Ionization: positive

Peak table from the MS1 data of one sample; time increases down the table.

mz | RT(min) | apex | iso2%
310.020 | 3.32 | 7.6e1 | -
472.071 | 3.32 | 7.3e1 | -
998.095 | 3.32 | 6.6e1 | -
218.118 | 3.32 | 6.3e1 | -
1000.069 | 3.32 | 5.2e1 | -
377.982 | 3.32 | 3.8e1 | -
468.060 | 3.32 | 3.5e1 | -
236.090 | 3.32 | 2.9e1 | -
138.125 | 3.32 | 2.9e1 | -
146.062 | 3.32 | 2.5e1 | -
510.966 | 3.33 | 4.8e1 | -
351.094 | 3.33 | 4.8e1 | -
239.044 | 3.33 | 4.8e1 | -
350.086 | 3.33 | 4.2e1 | -
145.048 | 3.33 | 2.6e1 | -
259.119 | 3.34 | 9.6e1 | -
304.003 | 3.34 | 7.6e1 | -
425.026 | 3.34 | 7.1e1 | -
546.006 | 3.34 | 6.9e1 | -
352.080 | 3.34 | 4.7e1 | -
401.099 | 3.34 | 4.6e1 | -
189.048 | 3.34 | 4.3e1 | -
650.866 | 3.34 | 2.7e1 | -
425.022 | 3.35 | 5.9e1 | -
236.945 | 3.35 | 3.7e1 | -
423.012 | 3.35 | 2.7e1 | -
223.057 | 3.37 | 3.0e1 | -
380.831 | 3.38 | 3.4e1 | -
100.960 | 3.39 | 3.5e1 | -
142.988 | 3.40 | 4.8e1 | -
126.969 | 3.40 | 2.8e1 | -
298.858 | 3.40 | 2.4e1 | -
147.931 | 3.42 | 6.1e1 | -
112.015 | 3.43 | 3.1e1 | -
186.980 | 3.43 | 7.8e1 | -
382.836 | 3.43 | 4.4e1 | -
114.958 | 3.44 | 5.7e1 | -
382.844 | 3.44 | 3.0e1 | -
399.163 | 3.45 | 3.5e1 | -
126.963 | 3.48 | 2.6e1 | -
386.834 | 3.49 | 2.7e1 | -
133.928 | 3.49 | 2.2e1 | -
100.956 | 3.49 | 3.0e1 | -
118.961 | 3.49 | 2.2e1 | -
449.101 | 3.50 | 7.4e1 | -
611.158 | 3.51 | 5.8e1 | -
141.987 | 3.52 | 2.7e1 | -
112.016 | 3.53 | 2.9e1 | -
382.830 | 3.54 | 4.1e1 | -
385.838 | 3.54 | 3.0e1 | -
112.957 | 3.54 | 2.2e1 | -
386.839 | 3.54 | 2.5e1 | -
130.157 | 3.55 | 5.7e1 | -
381.838 | 3.56 | 2.4e1 | -
139.986 | 3.58 | 8.8e1 | -
112.013 | 3.59 | 3.3e1 | -
153.959 | 3.59 | 2.5e1 | -
102.505 | 3.59 | 2.2e1 | -
383.836 | 3.60 | 4.2e1 | -
116.962 | 3.60 | 3.7e1 | -
454.047 | 3.60 | 6.8e1 | -
463.048 | 3.61 | 8.8e1 | -
459.046 | 3.61 | 8.2e1 | -
325.003 | 3.61 | 7.3e1 | -
299.000 | 3.61 | 4.7e1 | -
155.068 | 3.61 | 4.4e1 | -
137.059 | 3.61 | 3.7e1 | -
515.007 | 3.61 | 3.7e1 | -
123.044 | 3.61 | 2.9e1 | -
146.064 | 3.62 | 2.2e1 | -
229.149 | 3.65 | 2.8e1 | -
147.934 | 3.65 | 7.4e1 | -
142.990 | 3.66 | 4.2e1 | -
126.967 | 3.66 | 3.4e1 | -
116.952 | 3.66 | 2.5e1 | -
422.136 | 3.67 | 3.4e1 | -
649.081 | 3.68 | 7.3e1 | -
836.143 | 3.68 | 6.7e1 | -
440.141 | 3.68 | 6.7e1 | -
771.167 | 3.68 | 6.3e1 | -
129.051 | 3.68 | 5.4e1 | -
142.986 | 3.68 | 5.0e1 | -
796.137 | 3.68 | 4.8e1 | -
834.117 | 3.68 | 3.1e1 | -
124.960 | 3.68 | 2.3e1 | -
532.045 | 3.69 | 8.9e1 | -
832.106 | 3.69 | 3.0e1 | -
383.836 | 3.70 | 3.0e1 | -
385.839 | 3.71 | 2.5e1 | -
149.023 | 3.72 | 3.8e1 | -
384.836 | 3.72 | 3.1e1 | -
382.837 | 3.75 | 3.9e1 | -
381.831 | 3.75 | 2.4e1 | -
378.833 | 3.76 | 2.6e1 | -
177.052 | 3.76 | 4.9e1 | -
489.047 | 3.76 | 3.2e1 | -
386.833 | 3.76 | 2.4e1 | -
517.080 | 3.77 | 4.0e1 | -
380.833 | 3.77 | 3.8e1 | -
119.959 | 3.77 | 3.0e1 | -
